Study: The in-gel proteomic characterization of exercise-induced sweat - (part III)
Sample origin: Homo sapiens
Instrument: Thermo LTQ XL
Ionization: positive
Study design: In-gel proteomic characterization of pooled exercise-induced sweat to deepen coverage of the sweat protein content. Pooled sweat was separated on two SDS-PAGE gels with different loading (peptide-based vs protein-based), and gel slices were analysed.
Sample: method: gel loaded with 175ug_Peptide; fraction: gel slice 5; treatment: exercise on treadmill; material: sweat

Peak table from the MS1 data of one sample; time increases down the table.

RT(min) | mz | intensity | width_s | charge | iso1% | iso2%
24.40 | 1216.479 | 2.8e3 | 73 | - | - | -
24.40 | 503.107 | 2.7e3 | 64 | - | - | -
24.54 | 465.206 | 7.2e3 | 121 | - | - | -
24.54 | 750.287 | 3.0e3 | 91 | - | - | -
24.54 | 461.012 | 3.0e3 | 103 | - | - | -
24.54 | 735.707 | 2.6e3 | 73 | - | - | -
24.85 | 702.254 | 5.4e3 | 128 | - | - | -
24.85 | 680.285 | 4.1e3 | 91 | - | - | -
24.85 | 406.158 | 3.9e3 | 119 | - | - | -
24.85 | 1115.430 | 3.2e3 | 37 | - | - | -
25.00 | 370.882 | 3.0e3 | 55 | - | - | -
25.16 | 747.353 | 1.2e4 | 118 | - | - | -
25.16 | 712.258 | 3.5e3 | 128 | - | - | -
25.47 | 690.777 | 3.7e3 | 55 | - | - | -
25.62 | 828.403 | 1.1e4 | 27 | - | - | -
25.62 | 822.442 | 1.0e4 | 45 | - | - | -
25.62 | 917.404 | 8.1e3 | 63 | 1 | 60 | -
25.62 | 832.492 | 7.1e3 | 163 | - | - | -
25.62 | 444.025 | 6.4e3 | 163 | - | - | -
25.62 | 897.433 | 6.1e3 | 45 | - | - | -
25.62 | 708.391 | 5.1e3 | 63 | - | - | -
25.62 | 763.348 | 3.2e3 | 200 | - | - | -
25.62 | 824.413 | 3.1e3 | 81 | - | - | -
25.77 | 880.457 | 7.5e3 | 36 | - | - | -
25.77 | 471.036 | 7.5e3 | 154 | - | - | -
25.77 | 1024.479 | 6.3e3 | 54 | - | - | -
25.77 | 1045.458 | 5.3e3 | 117 | - | - | -
25.77 | 852.402 | 5.1e3 | 36 | - | - | -
25.77 | 1244.445 | 3.6e3 | 55 | - | - | -
25.77 | 698.760 | 1.9e3 | 92 | - | - | -
25.92 | 856.526 | 9.5e3 | 45 | - | - | -
25.92 | 908.457 | 5.5e3 | 81 | - | - | -
25.92 | 515.282 | 3.8e3 | 63 | - | - | -
25.92 | 501.232 | 3.7e3 | 135 | - | - | -
26.07 | 1347.521 | 6.3e3 | 108 | - | - | -
26.07 | 370.883 | 2.0e3 | 81 | - | - | -
26.22 | 870.505 | 8.0e3 | 81 | - | - | -
26.22 | 387.023 | 5.3e3 | 153 | - | - | -
26.22 | 454.266 | 2.5e3 | 72 | - | - | -
26.37 | 628.279 | 7.3e3 | 36 | - | - | -
26.37 | 491.233 | 6.4e3 | 72 | - | - | -
26.37 | 853.291 | 5.4e3 | 72 | - | - | -
26.37 | 619.345 | 5.3e3 | 63 | - | - | -
26.37 | 939.248 | 4.7e3 | 81 | - | - | -
26.37 | 629.330 | 4.6e3 | 81 | - | - | -
26.37 | 500.182 | 4.0e3 | 81 | - | - | -
26.37 | 544.149 | 3.9e3 | 53 | - | - | -
26.37 | 489.180 | 2.9e3 | 63 | - | - | -
26.37 | 386.260 | 2.4e3 | 45 | - | - | -
26.52 | 713.307 | 4.2e3 | 144 | - | - | -
26.52 | 821.296 | 3.4e3 | 90 | - | - | -
26.52 | 841.227 | 2.9e3 | 72 | - | - | -
26.67 | 611.033 | 7.5e3 | 153 | - | - | -
26.67 | 785.314 | 5.8e3 | 53 | - | - | -
26.67 | 485.052 | 4.3e3 | 158 | - | - | -
26.67 | 805.889 | 2.7e3 | 72 | - | - | -
26.67 | 784.304 | 2.7e3 | 81 | - | - | -
26.81 | 599.029 | 7.3e3 | 108 | - | - | -
26.81 | 632.985 | 6.7e3 | 99 | - | - | -
26.81 | 417.957 | 4.0e3 | 108 | - | - | -
26.81 | 607.244 | 2.9e3 | 185 | - | - | -
26.81 | 561.878 | 2.9e3 | 63 | - | - | -
26.96 | 618.996 | 1.3e4 | 108 | - | - | -
26.96 | 626.975 | 1.2e4 | 129 | - | - | -
26.96 | 669.932 | 7.5e3 | 135 | - | - | -
26.96 | 647.949 | 5.5e3 | 81 | - | - | -
26.96 | 364.038 | 5.2e3 | 245 | - | - | -
26.96 | 595.244 | 4.2e3 | 250 | - | - | -
26.96 | 477.009 | 3.7e3 | 117 | - | - | -
26.96 | 409.978 | 3.6e3 | 81 | - | - | -
26.96 | 762.943 | 3.1e3 | 283 | - | - | -
26.96 | 543.325 | 2.4e3 | 81 | - | - | -
27.11 | 663.915 | 6.7e3 | 90 | - | - | -
27.11 | 427.303 | 6.4e3 | 54 | - | - | -
27.11 | 650.934 | 6.2e3 | 63 | - | - | -
27.11 | 617.020 | 5.9e3 | 117 | - | - | -
27.11 | 599.010 | 5.4e3 | 54 | - | - | -
27.11 | 401.985 | 4.9e3 | 182 | - | - | -
27.11 | 660.985 | 4.5e3 | 63 | - | - | -
27.11 | 621.973 | 4.2e3 | 141 | - | - | -
27.11 | 636.957 | 4.2e3 | 108 | - | - | -
27.11 | 438.931 | 3.5e3 | 81 | - | - | -
27.11 | 628.971 | 2.9e3 | 36 | - | - | -
27.11 | 654.968 | 2.8e3 | 90 | - | - | -
27.27 | 377.153 | 3.9e3 | 36 | - | - | -
27.27 | 387.996 | 3.7e3 | 252 | - | - | -
27.27 | 620.992 | 3.0e3 | 99 | - | - | -
27.27 | 634.980 | 2.5e3 | 63 | - | - | -
27.42 | 652.996 | 2.3e3 | 108 | - | - | -
27.42 | 431.960 | 1.8e3 | 72 | - | - | -
27.57 | 545.905 | 5.4e3 | 108 | - | - | -
27.57 | 679.887 | 3.4e3 | 63 | - | - | -
27.72 | 359.143 | 4.7e3 | 380 | - | - | -
27.72 | 988.456 | 4.3e3 | 72 | - | - | -
27.72 | 473.291 | 2.6e3 | 54 | - | - | -
27.87 | 749.371 | 8.2e3 | 27 | - | - | -
27.87 | 400.036 | 5.2e3 | 310 | - | - | -
27.87 | 976.402 | 4.6e3 | 71 | - | - | -
28.02 | 688.388 | 7.5e3 | 48 | - | - | -
28.02 | 710.370 | 4.1e3 | 62 | - | - | -
28.17 | 616.271 | 3.7e3 | 112 | - | - | -
28.17 | 376.900 | 3.6e3 | 117 | - | - | -
28.32 | 489.181 | 3.4e3 | 77 | - | - | -
28.32 | 357.067 | 2.3e3 | 136 | - | - | -
28.32 | 682.876 | 2.0e3 | 75 | - | - | -
28.68 | 765.353 | 4.1e3 | 56 | - | - | -
28.68 | 853.887 | 3.8e3 | 35 | 2 | 99 | -
28.68 | 1521.854 | 2.8e3 | 43 | - | - | -
28.68 | 576.230 | 1.8e3 | 41 | - | - | -
28.73 | 409.978 | 3.4e3 | 77 | - | - | -
28.73 | 927.496 | 2.2e3 | 23 | - | - | -
28.84 | 431.178 | 2.2e3 | 95 | - | - | -
28.84 | 831.311 | 1.8e3 | 16 | - | - | -
28.86 | 368.010 | 6.6e3 | 201 | - | - | -
28.86 | 387.024 | 5.8e3 | 107 | - | - | -
28.86 | 413.168 | 2.7e3 | 62 | - | - | -
28.90 | 373.136 | 3.5e3 | 158 | - | - | -
28.90 | 445.949 | 2.2e3 | 59 | - | - | -
29.10 | 918.389 | 6.9e3 | 45 | - | - | -
29.10 | 370.883 | 3.3e3 | 148 | - | - | -
29.10 | 402.965 | 2.6e3 | 68 | - | - | -
29.20 | 860.415 | 4.4e3 | 24 | - | - | -
29.26 | 460.037 | 3.2e3 | 163 | - | - | -
29.26 | 358.890 | 1.8e3 | 59 | - | - | -
29.34 | 393.298 | 4.5e3 | 107 | - | - | -
29.34 | 734.375 | 3.9e3 | 84 | - | - | -
29.40 | 889.370 | 5.2e3 | 29 | - | - | -
29.40 | 596.022 | 4.4e3 | 57 | - | - | -
29.40 | 384.005 | 3.8e3 | 220 | - | - | -
29.40 | 361.026 | 2.8e3 | 134 | - | - | -
29.40 | 1048.504 | 2.7e3 | 47 | - | - | -
29.40 | 503.108 | 1.8e3 | 47 | - | - | -
29.88 | 1017.949 | 7.5e3 | 64 | - | - | -
29.88 | 1016.540 | 6.1e3 | 23 | - | - | -
29.88 | 1008.462 | 5.4e3 | 39 | - | - | -
29.88 | 758.454 | 4.4e3 | 39 | - | - | -
29.88 | 598.018 | 4.0e3 | 92 | - | - | -
29.88 | 643.957 | 3.0e3 | 74 | - | - | -
29.88 | 355.126 | 1.8e3 | 60 | - | - | -
29.88 | 513.315 | 1.7e3 | 36 | - | - | -
30.05 | 413.267 | 2.6e3 | 149 | - | - | -
30.13 | 377.154 | 2.3e3 | 59 | - | - | -
30.13 | 635.964 | 2.3e3 | 45 | - | - | -
30.13 | 547.901 | 1.5e3 | 29 | - | - | -
30.16 | 376.224 | 2.9e3 | 32 | - | - | -
30.24 | 414.235 | 1.2e4 | 20 | - | - | -
30.24 | 485.272 | 1.0e4 | 20 | - | - | -
30.24 | 1161.563 | 4.0e3 | 34 | - | - | -
30.24 | 416.036 | 1.7e3 | 39 | - | - | -
30.39 | 698.370 | 8.8e3 | 31 | - | - | -
30.39 | 779.370 | 3.6e3 | 42 | - | - | -
30.39 | 714.336 | 3.1e3 | 40 | - | - | -
30.50 | 1039.472 | 3.3e3 | 25 | - | - | -
30.50 | 642.974 | 2.4e3 | 53 | - | - | -
30.55 | 640.978 | 1.2e4 | 88 | - | - | -
30.55 | 639.002 | 5.5e3 | 170 | - | - | -
30.55 | 676.388 | 4.3e3 | 49 | - | - | -
30.55 | 1126.504 | 3.2e3 | 25 | - | - | -
30.55 | 664.923 | 2.6e3 | 60 | - | - | -
30.55 | 383.229 | 2.3e3 | 20 | - | - | -
30.57 | 612.999 | 5.1e3 | 98 | - | - | -
30.57 | 617.008 | 4.1e3 | 51 | - | - | -
30.57 | 384.005 | 3.1e3 | 31 | - | - | -
30.57 | 662.961 | 2.6e3 | 25 | - | - | -
30.63 | 620.991 | 3.8e3 | 44 | - | - | -
30.63 | 612.007 | 3.8e3 | 75 | - | - | -
30.73 | 654.968 | 3.7e3 | 118 | - | - | -
30.73 | 569.330 | 2.2e3 | 29 | - | - | -
30.73 | 547.901 | 1.9e3 | 15 | - | - | -
30.76 | 438.932 | 4.1e3 | 79 | - | - | -
30.76 | 656.943 | 2.9e3 | 77 | - | - | -
30.76 | 387.024 | 1.8e3 | 24 | - | - | -
30.82 | 647.950 | 6.6e3 | 118 | - | - | -
30.82 | 652.996 | 2.7e3 | 79 | - | - | -
30.87 | 417.006 | 3.4e3 | 73 | - | - | -
30.94 | 1020.454 | 5.9e3 | 15 | 2 | 68 | -
30.94 | 373.136 | 3.0e3 | 79 | - | - | -
30.97 | 842.511 | 3.1e3 | 15 | - | - | -
30.97 | 477.009 | 2.7e3 | 100 | - | - | -
31.01 | 659.373 | 4.6e3 | 41 | - | - | -
31.01 | 574.060 | 4.0e3 | 105 | - | - | -
31.01 | 648.959 | 3.3e3 | 44 | - | - | -
31.01 | 485.273 | 2.2e3 | 42 | - | - | -
31.01 | 350.877 | 2.1e3 | 32 | - | - | -
31.01 | 399.999 | 1.7e3 | 12 | - | - | -
31.03 | 531.916 | 3.1e3 | 60 | - | - | -
31.06 | 377.146 | 4.4e3 | 44 | - | - | -
31.07 | 417.958 | 2.5e3 | 164 | - | - | -
31.07 | 598.017 | 2.3e3 | 48 | - | - | -
31.11 | 427.303 | 6.4e3 | 53 | - | - | -
31.19 | 596.022 | 3.3e3 | 117 | - | - | -
31.19 | 357.067 | 2.3e3 | 42 | - | - | -
31.25 | 1024.567 | 1.1e4 | 20 | 1 | 73 | -
31.25 | 913.537 | 5.4e3 | 20 | - | - | -
31.25 | 800.452 | 4.5e3 | 17 | - | - | -
31.25 | 561.878 | 3.4e3 | 111 | - | - | -
31.25 | 627.010 | 2.8e3 | 21 | - | - | -
31.33 | 792.365 | 2.6e3 | 24 | - | - | -
31.41 | 1161.566 | 1.2e4 | 20 | 1 | 58 | -
31.41 | 876.432 | 6.3e3 | 17 | - | - | -
31.41 | 390.235 | 2.7e3 | 38 | - | - | -
31.41 | 642.974 | 1.7e3 | 18 | - | - | -
31.47 | 747.035 | 5.3e3 | 57 | - | - | -
31.52 | 405.141 | 1.1e4 | 23 | 1 | 22 | -
31.52 | 783.365 | 8.0e3 | 23 | - | - | -
31.52 | 361.026 | 3.0e3 | 79 | - | - | -
31.52 | 387.131 | 1.9e3 | 21 | - | - | -
31.60 | 627.333 | 1.1e4 | 18 | 1 | 33 | -
31.60 | 649.315 | 4.6e3 | 10 | - | - | -
31.60 | 416.950 | 2.3e3 | 18 | - | - | -
31.60 | 357.250 | 2.2e3 | 24 | - | - | -
31.60 | 401.240 | 1.8e3 | 15 | - | - | -
31.62 | 643.298 | 4.3e3 | 11 | - | - | -
31.62 | 657.236 | 3.4e3 | 103 | - | - | -
31.65 | 383.229 | 2.6e3 | 30 | - | - | -
31.65 | 646.981 | 2.0e3 | 13 | - | - | -
31.65 | 682.894 | 1.9e3 | 11 | - | - | -
31.68 | 605.351 | 6.0e3 | 30 | - | - | -
31.68 | 1056.522 | 4.1e3 | 8 | - | - | -
31.68 | 1150.577 | 3.2e3 | 11 | - | - | -
31.74 | 358.161 | 3.2e3 | 23 | - | - | -
31.74 | 799.330 | 2.9e3 | 33 | - | - | -
31.74 | 388.016 | 2.0e3 | 10 | - | - | -
31.82 | 623.033 | 4.4e3 | 101 | - | - | -
31.82 | 627.010 | 3.8e3 | 27 | - | - | -
31.82 | 1093.554 | 3.3e3 | 7 | - | - | -
31.82 | 650.934 | 2.6e3 | 12 | - | - | -
31.86 | 355.235 | 5.9e3 | 25 | - | - | -
31.86 | 621.329 | 4.5e3 | 12 | - | - | -
31.86 | 357.214 | 3.2e3 | 12 | - | - | -
31.86 | 438.932 | 2.2e3 | 20 | - | - | -
31.88 | 605.363 | 5.1e3 | 24 | - | - | -
31.91 | 583.382 | 5.6e3 | 25 | - | - | -
32.02 | 389.183 | 5.2e3 | 25 | - | - | -
32.08 | 1028.505 | 1.1e4 | 21 | 1 | 52 | -
32.08 | 820.421 | 6.7e3 | 17 | - | - | -
32.08 | 1044.470 | 2.4e3 | 18 | - | - | -
32.08 | 416.949 | 2.3e3 | 21 | - | - | -
32.19 | 575.283 | 1.8e3 | 13 | - | - | -
32.26 | 552.032 | 9.9e3 | 47 | - | - | -
32.31 | 420.993 | 1.6e3 | 19 | - | - | -
32.37 | 402.964 | 2.1e3 | 41 | - | - | -
32.40 | 637.049 | 2.6e3 | 61 | - | - | -
32.40 | 387.981 | 2.6e3 | 38 | - | - | -
32.49 | 1183.485 | 3.4e3 | 27 | - | - | -
32.49 | 1219.544 | 2.6e3 | 13 | 2 | 224 | -
32.60 | 852.315 | 1.1e4 | 72 | 1 | 33 | -
32.60 | 1317.574 | 8.2e3 | 13 | 1 | 53 | -
32.63 | 376.224 | 2.9e3 | 16 | - | - | -
32.63 | 367.144 | 2.2e3 | 26 | - | - | -
32.63 | 419.995 | 1.9e3 | 26 | - | - | -
32.86 | 581.341 | 7.7e3 | 55 | - | - | -
32.86 | 473.284 | 4.3e3 | 27 | - | - | -
32.86 | 401.251 | 3.6e3 | 69 | - | - | -
33.01 | 782.865 | 7.6e3 | 54 | - | - | -
33.01 | 1250.592 | 6.1e3 | 45 | - | - | -
33.14 | 409.036 | 1.1e4 | 183 | - | - | -
33.14 | 830.332 | 4.8e3 | 69 | - | - | -
33.14 | 353.219 | 4.7e3 | 79 | - | - | -
33.30 | 541.171 | 1.2e4 | 28 | - | - | -
33.30 | 726.418 | 1.1e4 | 28 | - | - | -
33.30 | 1031.981 | 1.1e4 | 37 | - | - | -
33.30 | 416.233 | 1.0e4 | 28 | - | - | -
33.30 | 1336.707 | 9.8e3 | 28 | - | - | -
33.30 | 532.191 | 9.6e3 | 37 | - | - | -
33.30 | 989.516 | 8.2e3 | 54 | - | - | -
33.30 | 1026.482 | 8.2e3 | 55 | - | - | -
33.30 | 472.251 | 7.5e3 | 46 | - | - | -
33.30 | 513.176 | 7.3e3 | 37 | - | - | -
33.30 | 584.214 | 6.4e3 | 64 | - | - | -
33.30 | 551.246 | 6.0e3 | 64 | - | - | -
33.30 | 681.404 | 5.8e3 | 55 | - | - | -
33.30 | 1051.440 | 5.8e3 | 64 | 1 | 103 | -
33.30 | 584.352 | 5.0e3 | 73 | - | - | -
33.30 | 1058.456 | 4.8e3 | 46 | - | - | -
33.30 | 857.531 | 4.6e3 | 37 | - | - | -
33.45 | 393.028 | 6.9e3 | 175 | - | - | -
33.45 | 418.278 | 3.7e3 | 72 | - | - | -
33.45 | 523.034 | 3.4e3 | 55 | - | - | -
33.76 | 389.182 | 8.6e3 | 46 | - | - | -
33.91 | 1043.523 | 7.4e3 | 28 | - | - | -
33.91 | 417.006 | 4.1e3 | 164 | - | - | -
33.91 | 426.015 | 4.1e3 | 55 | - | - | -
34.06 | 461.182 | 1.2e4 | 37 | - | - | -
34.06 | 1163.590 | 1.0e4 | 28 | - | - | -
34.06 | 645.369 | 1.0e4 | 46 | - | - | -
34.06 | 633.336 | 6.3e3 | 37 | - | - | -
34.06 | 532.284 | 5.8e3 | 37 | - | - | -
34.06 | 411.996 | 2.7e3 | 64 | - | - | -
34.52 | 362.114 | 1.2e4 | 36 | - | - | -
34.52 | 687.359 | 9.1e3 | 36 | - | - | -
34.52 | 779.467 | 7.7e3 | 45 | - | - | -
34.52 | 456.245 | 5.9e3 | 64 | - | - | -
34.52 | 400.985 | 4.5e3 | 535 | - | - | -
34.67 | 560.340 | 4.7e3 | 73 | - | - | -
34.82 | 414.199 | 1.2e4 | 45 | - | - | -
34.82 | 705.285 | 1.1e4 | 36 | - | - | -
34.82 | 1035.531 | 1.1e4 | 45 | - | - | -
34.82 | 1125.031 | 1.1e4 | 45 | 2 | 199 | -
34.82 | 387.167 | 1.1e4 | 64 | - | - | -
34.82 | 1333.677 | 9.9e3 | 64 | - | - | -
34.82 | 395.120 | 9.2e3 | 45 | - | - | -
34.82 | 649.259 | 8.8e3 | 55 | - | - | -
34.82 | 548.247 | 8.5e3 | 55 | - | - | -
34.82 | 447.184 | 7.6e3 | 45 | - | - | -
34.82 | 503.261 | 7.5e3 | 55 | - | - | -
34.82 | 688.258 | 7.4e3 | 55 | - | - | -
34.82 | 552.242 | 7.4e3 | 64 | - | - | -
34.82 | 540.205 | 7.1e3 | 55 | - | - | -
34.82 | 384.152 | 7.1e3 | 55 | - | - | -
34.82 | 1119.039 | 7.0e3 | 55 | - | - | -
34.82 | 1129.525 | 6.9e3 | 45 | - | - | -
34.82 | 355.125 | 6.9e3 | 91 | - | - | -
34.82 | 402.163 | 6.5e3 | 45 | - | - | -
34.82 | 486.235 | 6.3e3 | 45 | - | - | -
34.82 | 369.177 | 5.9e3 | 55 | - | - | -
34.82 | 523.179 | 5.8e3 | 64 | - | - | -
34.82 | 411.163 | 5.8e3 | 64 | - | - | -
34.82 | 1549.736 | 3.3e3 | 55 | - | - | -
34.97 | 558.216 | 1.2e4 | 36 | 1 | 46 | -
34.97 | 534.231 | 1.2e4 | 64 | - | - | -
34.97 | 454.241 | 1.2e4 | 55 | - | - | -
34.97 | 543.241 | 1.2e4 | 36 | - | - | -
34.97 | 389.219 | 1.1e4 | 36 | - | - | -
34.97 | 410.179 | 1.0e4 | 55 | - | - | -
34.97 | 1140.522 | 1.0e4 | 55 | - | - | -
34.97 | 533.247 | 9.1e3 | 36 | - | - | -
34.97 | 860.428 | 8.8e3 | 55 | - | - | -
34.97 | 541.189 | 8.5e3 | 82 | - | - | -
34.97 | 391.209 | 8.3e3 | 45 | - | - | -
34.97 | 619.320 | 7.9e3 | 45 | - | - | -
34.97 | 557.272 | 7.6e3 | 55 | - | - | -
34.97 | 1194.613 | 7.6e3 | 55 | - | - | -
34.97 | 833.416 | 7.0e3 | 45 | - | - | -
34.97 | 574.299 | 4.8e3 | 73 | - | - | -
34.97 | 647.315 | 4.7e3 | 64 | - | - | -
34.97 | 419.204 | 4.4e3 | 82 | - | - | -
35.12 | 442.230 | 1.0e4 | 73 | - | - | -
35.28 | 906.470 | 1.0e4 | 37 | - | - | -
35.28 | 1105.468 | 9.0e3 | 37 | - | - | -
35.43 | 793.385 | 7.2e3 | 64 | - | - | -
35.58 | 393.298 | 5.5e3 | 173 | - | - | -
35.73 | 1521.821 | 4.6e3 | 82 | - | - | -
35.73 | 420.985 | 3.7e3 | 91 | - | - | -
35.89 | 523.033 | 6.2e3 | 46 | - | - | -
36.04 | 371.229 | 1.0e4 | 55 | - | - | -
36.04 | 513.201 | 7.3e3 | 64 | - | - | -
36.04 | 454.229 | 4.6e3 | 73 | - | - | -
36.19 | 407.166 | 8.6e3 | 55 | - | - | -
36.19 | 449.029 | 3.8e3 | 55 | - | - | -
36.19 | 458.984 | 3.4e3 | 82 | - | - | -
36.49 | 367.143 | 9.3e3 | 64 | - | - | -
36.49 | 373.281 | 9.3e3 | 46 | - | - | -
36.64 | 710.839 | 9.2e3 | 81 | - | - | -
36.64 | 389.219 | 5.1e3 | 55 | - | - | -
36.64 | 422.980 | 3.7e3 | 82 | - | - | -
37.11 | 369.177 | 6.8e3 | 108 | - | - | -
37.25 | 353.219 | 9.0e3 | 81 | - | - | -
37.25 | 415.037 | 8.8e3 | 153 | - | - | -
37.25 | 426.015 | 8.5e3 | 117 | - | - | -
37.54 | 1550.796 | 1.1e4 | 36 | - | - | -
37.54 | 1188.631 | 1.1e4 | 36 | - | - | -
37.54 | 400.220 | 9.8e3 | 108 | - | - | -
37.54 | 941.816 | 7.8e3 | 63 | - | - | -
37.54 | 954.466 | 7.4e3 | 54 | - | - | -
37.54 | 371.229 | 6.5e3 | 63 | - | - | -
37.69 | 1181.610 | 9.5e3 | 71 | - | - | -
37.69 | 796.457 | 9.3e3 | 45 | - | - | -
38.14 | 449.029 | 9.0e3 | 118 | - | - | -
38.44 | 1426.563 | 1.1e4 | 36 | - | - | -
38.59 | 1395.515 | 1.1e4 | 55 | - | - | -
38.59 | 1410.173 | 1.0e4 | 55 | - | - | -
38.59 | 488.250 | 5.3e3 | 82 | - | - | -
38.74 | 1665.171 | 1.2e4 | 36 | - | - | -
38.74 | 1824.214 | 1.2e4 | 46 | - | - | -
38.89 | 803.294 | 9.4e3 | 55 | - | - | -
38.89 | 1583.643 | 8.1e3 | 46 | - | - | -
38.89 | 569.220 | 7.7e3 | 55 | - | - | -
38.89 | 540.193 | 6.0e3 | 37 | - | - | -
39.05 | 819.289 | 1.2e4 | 55 | - | - | -
39.05 | 1555.628 | 1.2e4 | 81 | - | - | -
39.05 | 1482.103 | 1.0e4 | 46 | - | - | -
39.05 | 1184.425 | 9.1e3 | 37 | - | - | -
39.05 | 388.122 | 7.0e3 | 37 | - | - | -
39.05 | 1965.852 | 6.5e3 | 37 | - | - | -
39.05 | 394.135 | 6.5e3 | 46 | - | - | -
39.05 | 461.022 | 6.2e3 | 82 | - | - | -
39.05 | 575.283 | 6.0e3 | 145 | - | - | -
39.05 | 454.156 | 5.8e3 | 117 | - | - | -
39.05 | 1656.164 | 5.3e3 | 73 | 2 | 131 | -
39.21 | 1751.190 | 7.0e3 | 46 | - | - | -
39.51 | 954.463 | 1.0e4 | 71 | - | - | -
39.66 | 923.479 | 7.0e3 | 44 | - | - | -
39.81 | 1204.247 | 5.5e3 | 44 | - | - | -
39.95 | 483.231 | 9.0e3 | 72 | - | - | -
39.95 | 824.946 | 8.3e3 | 35 | - | - | -
39.95 | 456.173 | 7.7e3 | 90 | - | - | -
39.95 | 359.156 | 7.5e3 | 90 | - | - | -
39.95 | 371.229 | 6.6e3 | 63 | - | - | -
39.95 | 488.250 | 5.8e3 | 98 | - | - | -
